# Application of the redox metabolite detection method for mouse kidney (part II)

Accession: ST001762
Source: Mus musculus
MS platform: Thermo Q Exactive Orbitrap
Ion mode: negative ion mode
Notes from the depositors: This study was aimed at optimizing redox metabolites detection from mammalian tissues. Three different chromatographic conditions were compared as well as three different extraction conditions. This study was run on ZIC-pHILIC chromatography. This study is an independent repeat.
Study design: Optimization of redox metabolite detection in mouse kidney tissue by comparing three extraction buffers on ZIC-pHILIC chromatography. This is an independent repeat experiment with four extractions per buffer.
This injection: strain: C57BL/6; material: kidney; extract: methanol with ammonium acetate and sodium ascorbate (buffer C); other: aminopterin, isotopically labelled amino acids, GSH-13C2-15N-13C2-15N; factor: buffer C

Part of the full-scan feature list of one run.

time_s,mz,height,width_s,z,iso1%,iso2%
208,94.981,8.9e6,6,-,-,-
208,100.986,1.2e6,112,-,-,-
208,87.045,1.1e6,9,1,7,-
208,425.103,9.3e5,22,-,-,-
212,142.051,9.2e5,6,1,8,-
212,89.024,9.1e5,19,-,-,-
221,94.981,9.1e6,13,-,-,-
226,111.020,1.7e6,9,-,-,-
226,305.045,1.4e6,18,1,12,-
226,100.986,1.0e6,9,-,-,-
227,103.040,1.0e6,6,-,-,-
230,94.981,9.2e6,7,-,-,-
232,212.002,2.5e6,18,-,-,-
232,111.009,8.5e5,15,-,-,-
236,100.986,1.1e6,16,-,-,-
238,220.029,1.6e6,22,-,-,-
242,111.020,1.2e7,16,1,5,-
242,103.040,3.3e6,19,1,5,-
244,188.093,1.7e6,28,-,-,-
246,189.034,1.4e7,24,1,6,5
246,155.046,2.6e6,16,1,7,-
248,94.981,9.3e6,18,-,-,-
248,117.019,1.2e6,12,-,-,-
248,89.024,1.1e6,10,-,-,-
248,87.009,8.6e5,13,-,-,-
252,132.013,4.4e6,16,1,4,5
252,71.014,3.6e6,9,-,-,-
254,89.024,1.7e6,6,-,-,-
255,307.061,6.0e6,22,1,11,5
255,282.065,2.1e6,25,-,-,-
255,100.986,1.1e6,16,-,-,-
255,130.051,8.0e5,28,1,5,-
258,218.103,6.0e6,27,1,11,1
260,89.024,1.8e6,10,1,4,39
260,117.019,1.8e6,13,-,-,-
260,189.004,8.8e5,22,-,-,-
266,94.981,9.7e6,7,-,-,-
269,166.018,1.3e6,7,-,-,-
269,287.041,9.3e5,21,1,14,-
270,134.047,3.9e6,21,1,5,-
273,175.025,9.3e5,25,-,-,-
276,248.023,8.3e5,27,-,-,-
278,145.051,3.4e6,25,-,-,-
278,166.018,2.1e6,9,-,-,-
282,94.981,1.0e7,12,-,-,-
282,166.018,1.9e6,12,1,5,-
282,154.051,1.4e6,7,-,-,-
285,112.052,1.3e6,19,1,6,-
287,306.058,2.4e6,21,-,-,-
287,414.097,1.6e6,31,-,-,-
288,112.023,1.1e6,9,-,-,-
290,135.971,9.0e5,308,-,-,-
291,243.062,3.6e6,19,1,11,-
294,94.981,1.0e7,10,-,-,-
294,487.132,9.0e5,18,-,-,-
295,111.020,3.1e7,22,-,-,-
295,89.024,1.8e7,6,-,-,-
295,164.072,9.6e6,22,1,10,-
295,103.040,7.2e6,19,1,5,-
295,174.099,9.9e5,19,-,-,-
297,494.109,4.8e6,19,1,20,-
297,265.044,2.1e6,22,-,-,-
297,143.108,9.6e5,131,-,-,-
301,89.024,7.0e7,6,-,-,-
304,250.039,5.8e7,44,1,8,1
304,135.031,1.1e7,7,-,-,-
304,94.981,9.8e6,15,-,-,-
306,501.085,7.2e6,31,1,21,-
306,154.051,5.9e6,44,-,-,-
306,232.028,2.2e6,43,-,-,-
307,89.024,1.1e8,4,1,4,-
307,252.035,2.6e6,44,-,-,-
309,202.018,8.3e5,44,-,-,-
312,342.567,1.2e6,21,-,-,-
313,89.024,1.5e8,9,-,-,-
313,91.040,1.1e6,19,-,-,-
314,135.031,2.0e7,19,1,6,-
314,157.013,1.8e6,24,1,7,-
316,91.029,1.2e6,32,-,-,-
317,199.038,2.9e6,37,-,-,-
320,360.072,9.9e5,34,1,14,1
320,89.024,1.6e8,10,1,0,-
322,90.028,5.4e6,15,-,-,-
323,147.030,3.9e6,24,-,-,-
323,348.057,8.8e5,32,1,18,-
329,187.042,7.3e6,34,1,9,-
329,186.046,2.0e6,31,1,7,33
331,89.024,1.4e8,9,-,-,-
331,442.066,2.9e6,38,1,19,5
335,193.072,2.8e7,21,1,8,1
337,130.087,1.3e7,22,1,7,-
337,253.093,8.6e6,18,1,10,-
338,89.024,9.8e7,7,-,-,-
340,194.046,8.8e5,38,1,11,-
341,111.009,1.3e6,24,-,-,-
343,90.028,2.1e6,7,-,-,-
345,236.005,1.5e6,37,1,8,2
350,254.015,6.0e6,32,1,6,-
350,152.002,8.4e5,34,-,-,-
353,160.062,2.9e6,28,1,8,-
353,145.014,1.0e6,18,-,-,-
353,116.072,9.0e5,6,-,-,-
353,289.056,7.8e5,29,-,-,-
354,142.999,2.5e6,12,-,-,-
356,112.988,1.7e6,12,-,-,-
357,111.009,2.9e6,9,-,-,-
359,116.072,1.8e6,6,-,-,-
359,85.030,1.5e6,28,-,-,-
359,130.023,1.0e6,25,-,-,-
359,535.154,9.2e5,22,-,-,-
360,268.077,3.4e6,24,-,-,-
360,129.039,1.0e6,21,-,-,-
362,173.009,1.4e7,29,1,6,1
362,365.037,2.7e6,28,-,-,-
362,112.988,2.5e6,6,-,-,-
362,145.014,1.4e6,9,-,-,-
362,355.052,1.2e6,12,1,11,-
362,348.029,9.4e5,31,-,-,-
363,142.999,4.6e6,15,1,6,-
363,163.025,9.1e5,37,-,-,-
364,233.030,3.7e6,26,1,11,-
365,128.035,4.3e7,9,1,6,1
365,267.073,3.1e7,24,-,-,-
365,320.063,1.1e7,7,1,12,2
365,302.052,6.2e6,7,1,14,2
365,99.009,2.4e6,16,-,-,-
365,85.030,2.1e6,6,-,-,-
365,155.010,1.0e6,7,-,-,-
365,245.030,8.9e5,7,-,-,-
365,319.079,8.5e5,6,1,17,-
365,396.116,7.9e5,6,1,15,-
366,135.031,1.8e7,28,1,6,-
366,357.089,7.4e6,10,1,11,4
366,111.009,4.1e6,9,-,-,-
366,119.035,2.9e6,7,1,6,-
366,441.090,1.3e6,19,1,20,5
368,112.988,3.0e6,6,-,-,-
368,130.023,1.8e6,9,-,-,-
368,178.041,1.1e6,10,2,15,-
369,116.072,4.1e6,12,1,7,-
369,178.072,3.7e6,18,1,7,-
369,201.113,1.2e6,13,1,10,-
370,190.036,5.2e6,35,1,7,-
370,111.009,4.5e6,7,1,6,-
370,165.032,3.8e6,13,-,-,-
370,85.030,2.6e6,12,1,5,-
370,99.009,2.6e6,13,1,6,-
370,145.014,1.9e6,25,-,-,-
370,87.009,8.6e5,16,-,-,-
372,147.030,6.4e6,35,-,-,-
372,347.026,6.3e6,32,-,-,-
372,112.988,3.1e6,9,1,5,-
372,148.044,2.7e6,15,-,-,-
372,364.053,9.4e5,31,1,15,-
372,83.014,8.3e5,35,-,-,-
373,175.025,1.2e6,31,-,-,-
375,94.981,8.8e6,25,-,-,-
375,203.083,3.8e6,19,1,13,-
375,336.058,1.8e6,11,1,14,5
375,144.030,1.7e6,13,1,6,-
375,102.020,1.4e6,31,-,-,-
376,187.073,2.3e6,13,1,7,-
378,307.061,1.1e6,15,1,13,3
378,124.991,6.2e6,7,-,-,-
378,254.698,1.5e6,22,-,-,-
378,317.019,1.4e6,12,-,-,-
378,226.996,1.1e6,34,-,-,-
379,101.024,1.6e6,15,-,-,-
381,119.035,1.7e6,9,-,-,-
381,432.085,8.4e5,19,-,-,-
382,177.034,2.8e6,22,1,5,4
382,146.046,8.7e5,15,-,-,-
388,337.045,3.7e6,16,1,12,-
391,377.050,1.2e7,12,1,11,3
393,94.981,8.8e6,18,-,-,-
394,185.022,4.4e7,16,1,4,1
394,207.004,8.6e5,16,-,-,-
397,75.009,1.7e6,9,-,-,-
398,391.033,5.0e6,16,1,13,-
399,85.030,1.8e6,21,-,-,-
400,99.009,1.2e6,10,-,-,-
400,390.037,1.2e6,17,-,-,-
401,383.047,1.1e7,15,1,13,4
401,163.061,3.3e6,22,1,7,-
403,191.020,5.3e7,25,1,7,1
403,129.019,3.2e7,62,1,6,-
403,75.009,2.2e6,9,1,3,-
404,243.062,1.3e6,19,1,15,3
404,294.994,1.1e6,33,-,-,-
407,259.130,1.4e6,17,1,12,3
409,115.004,1.0e6,18,-,-,-
412,151.026,1.4e7,19,1,6,-
412,249.055,8.9e5,17,1,9,-
413,192.033,8.5e5,31,1,9,-
416,116.072,2.5e6,7,-,-,-
419,152.996,1.3e7,16,1,3,1
419,143.108,8.2e5,46,-,-,-
422,345.023,2.8e6,13,-,-,-
422,116.072,5.0e6,7,-,-,-
422,254.015,1.6e6,41,1,7,3
422,111.009,1.1e6,37,-,-,-
427,116.072,5.1e6,6,1,6,-
433,392.073,1.3e6,16,1,4,-
433,100.986,1.0e6,10,-,-,-
434,282.085,2.1e6,19,1,10,1
436,89.025,1.2e6,36,1,3,-
437,391.572,3.8e6,16,1,8,-
437,784.155,4.2e6,16,1,31,-
440,105.019,4.9e6,19,1,3,1
442,206.031,5.7e6,22,1,7,-
442,392.150,1.1e6,15,-,-,-
443,130.015,1.1e6,10,-,-,-
446,114.056,1.6e6,10,1,6,-
448,94.981,7.4e6,9,-,-,-
449,261.062,1.3e6,34,1,12,-
450,151.061,8.9e5,18,-,-,-
450,100.986,8.3e5,6,-,-,-
452,180.067,3.6e6,21,1,9,-
453,88.004,9.1e5,21,-,-,-
455,190.036,3.7e6,31,-,-,-
455,268.050,1.5e6,18,1,9,5
456,173.009,8.1e6,30,1,6,1
456,94.981,7.6e6,21,-,-,-
456,130.015,2.4e6,27,1,5,-
456,270.946,1.6e6,13,1,7,98
461,88.004,1.2e6,7,-,-,-
462,103.004,1.3e7,7,-,-,-
464,167.021,4.2e6,7,-,-,-
464,363.038,9.3e5,17,-,-,-
464,143.108,8.6e5,69,-,-,-
467,355.052,3.7e6,28,1,14,-
467,96.970,1.7e6,6,-,-,-
468,349.039,1.9e6,19,1,12,-
470,335.043,1.4e7,15,1,12,2
470,334.047,3.6e6,15,-,-,-
471,331.053,4.6e6,16,-,-,-
471,167.021,6.8e6,7,1,6,-
473,163.025,1.2e8,22,1,6,1
473,103.004,2.3e7,19,1,4,-
473,327.057,7.2e6,16,1,12,3
474,324.130,1.0e6,14,1,14,4
476,94.981,6.9e6,13,-,-,-
476,96.970,5.8e6,10,-,-,-
476,222.098,3.8e6,17,1,10,-
476,101.024,3.2e6,12,-,-,-
476,163.018,9.2e5,13,-,-,-
479,307.048,6.9e6,15,1,10,-
479,196.075,2.1e6,16,1,6,30
479,306.052,1.7e6,14,-,-,-
480,146.082,1.5e6,16,-,-,-
481,98.967,2.6e6,16,-,-,-
483,383.115,1.1e6,16,-,-,-
483,309.046,7.7e6,13,1,11,3
483,165.040,7.6e6,18,1,5,1
483,96.970,6.8e6,7,-,-,-
483,89.024,1.2e6,46,-,-,-
483,173.093,1.0e6,16,-,-,-
484,135.030,8.1e7,18,1,4,1
484,279.053,7.2e6,13,1,9,-
484,278.057,1.7e6,14,-,-,-
486,226.996,3.5e6,32,-,-,-
486,115.004,1.6e6,7,-,-,-
487,281.051,6.1e6,12,1,12,3
489,245.043,4.1e6,16,1,8,3
489,180.991,2.0e6,15,-,-,-
489,228.993,1.3e6,31,1,8,-
489,157.037,9.8e5,22,-,-,-
489,268.050,9.8e5,17,1,13,8
489,289.037,8.1e5,9,1,12,-
489,214.996,8.0e5,16,-,-,-
490,145.014,1.0e8,22,1,6,-
495,291.036,3.7e6,18,1,13,2
495,337.042,3.0e6,23,1,14,3
495,147.018,1.2e6,22,-,-,-
495,87.009,9.8e5,18,-,-,-
496,285.536,2.0e6,13,2,18,-
496,572.081,6.5e6,13,1,19,5
496,161.009,9.2e5,37,-,-,-
496,144.007,8.9e5,21,-,-,-
502,181.072,3.8e6,18,1,6,-
507,87.009,1.2e6,12,1,6,-
507,111.009,8.3e5,4,-,-,-
510,239.115,2.1e6,15,1,11,-
510,174.041,2.0e6,19,1,8,-
510,113.024,1.2e6,7,-,-,-
511,87.009,1.3e6,4,-,-,-
511,103.004,1.2e6,18,-,-,-
513,119.035,1.0e6,10,-,-,-
516,87.009,1.6e6,6,-,-,-
516,143.035,9.2e5,9,-,-,-
517,139.985,1.0e6,18,-,-,-
519,215.033,4.6e6,16,-,-,-
519,101.024,3.2e6,12,-,-,-
519,119.035,1.7e6,6,-,-,-
520,217.030,1.1e6,19,-,-,-
521,113.024,4.1e6,7,-,-,-
523,298.114,1.2e6,12,1,16,-
523,195.051,4.0e7,15,1,6,1
523,165.040,2.1e7,15,1,5,2
523,147.030,7.6e6,35,-,-,-
523,179.056,4.7e6,29,1,7,-
523,367.106,4.4e6,14,1,14,3
523,353.090,2.9e6,10,1,13,-
523,383.101,2.4e6,11,1,15,4
523,118.051,2.4e6,13,1,6,-
523,439.149,2.4e6,12,1,22,3
523,161.046,1.7e6,34,-,-,-
523,366.109,1.1e6,14,-,-,-
524,89.024,6.4e6,15,1,4,-
524,71.014,4.3e6,19,-,-,-
524,359.120,8.2e5,16,1,14,-
526,154.062,6.3e6,12,1,6,-
526,101.024,5.3e6,7,-,-,-
526,383.047,1.9e6,25,1,14,-
527,664.120,1.1e6,12,1,29,9
527,363.074,2.9e6,6,1,12,4
527,379.069,2.0e6,14,1,14,5
527,341.073,1.7e6,7,1,11,3
527,143.035,1.3e6,26,1,12,-
529,94.981,7.4e6,66,-,-,-
529,88.040,4.2e6,6,-,-,-
529,371.084,3.2e6,10,1,14,4
530,310.126,1.5e6,13,1,12,1
530,294.029,8.0e6,19,-,-,-
530,115.004,4.3e6,6,-,-,-
530,119.035,3.4e6,23,-,-,-
530,192.023,1.7e6,25,1,19,-
530,339.057,1.6e6,9,1,9,8
530,349.059,1.1e6,6,1,9,-
533,367.052,2.1e7,19,1,12,3
533,130.051,8.1e5,17,-,-,-
535,113.024,4.7e6,30,-,-,-
535,71.014,4.5e6,13,-,-,-
535,130.062,4.4e6,16,-,-,-
535,87.009,2.8e6,18,-,-,-
535,175.012,1.0e6,6,-,-,-
535,131.035,1.0e6,36,-,-,-
536,88.040,6.0e6,13,-,-,-
536,382.551,3.8e6,13,-,-,-
536,328.117,2.0e6,13,1,11,-
536,436.159,1.7e6,13,1,23,-
536,245.114,8.6e5,14,-,-,-
536,365.037,8.6e5,16,-,-,-
536,228.081,8.4e5,19,-,-,-
536,295.033,8.0e5,15,-,-,-
537,470.061,4.6e6,15,-,-,-
537,316.117,1.1e6,12,-,-,-
538,256.095,9.2e6,16,-,-,-
538,387.165,2.9e6,12,1,11,-
538,254.698,2.6e6,13,3,58,-
538,242.080,2.2e6,15,1,10,-
538,766.113,2.1e6,15,-,-,-
538,428.110,2.0e6,12,-,-,-
538,85.030,1.5e6,42,-,-,-
538,241.072,8.2e5,10,-,-,-
539,197.022,6.8e6,17,-,-,-
539,125.018,1.7e6,20,-,-,-
539,381.543,1.0e6,7,-,-,-
540,318.096,6.4e7,16,1,11,2
540,171.007,4.5e7,16,1,4,-
540,226.049,1.2e6,16,-,-,-
540,143.108,1.2e6,22,-,-,-
540,865.268,8.1e5,10,-,-,-
542,432.128,3.2e7,13,1,16,3
542,175.016,1.1e7,12,-,-,-
542,557.144,7.4e6,11,-,-,-
542,608.160,5.7e6,13,1,22,8
542,603.160,3.7e6,8,1,25,3
542,78.958,8.6e5,6,-,-,-
543,174.017,9.5e6,28,-,-,-
543,779.195,1.3e6,12,-,-,-
543,728.177,1.2e6,7,-,-,-
543,79.957,1.0e6,9,-,-,-
543,112.988,9.9e5,26,-,-,-
543,211.001,9.0e5,7,-,-,-
545,381.111,2.0e7,12,1,9,2
545,373.039,1.6e6,22,-,-,-
546,346.056,1.1e8,13,1,10,2
546,522.088,2.8e7,12,1,20,5
546,87.009,5.5e6,20,-,-,-
546,71.014,3.9e6,10,-,-,-
546,693.123,1.8e6,9,-,-,-
546,558.147,1.4e6,10,-,-,-
546,134.047,1.3e6,14,-,-,-
546,257.099,1.0e6,15,-,-,-
546,682.161,8.2e5,12,1,14,4
547,471.071,1.9e7,12,1,14,-
548,175.025,1.7e9,20,1,7,1
548,351.057,7.8e7,19,1,12,3
548,300.040,7.3e7,16,-,-,-
548,115.004,2.7e7,20,1,4,-
548,125.011,5.0e6,19,-,-,-
548,302.035,3.4e6,14,-,-,-
548,125.007,1.8e6,16,-,-,-
548,126.012,1.6e6,20,-,-,-
548,506.125,1.1e6,14,-,-,-
548,304.071,9.3e5,7,-,-,-
548,350.049,9.0e5,16,-,-,-
549,126.003,1.0e7,14,1,11,-
549,271.004,2.0e6,13,-,-,-
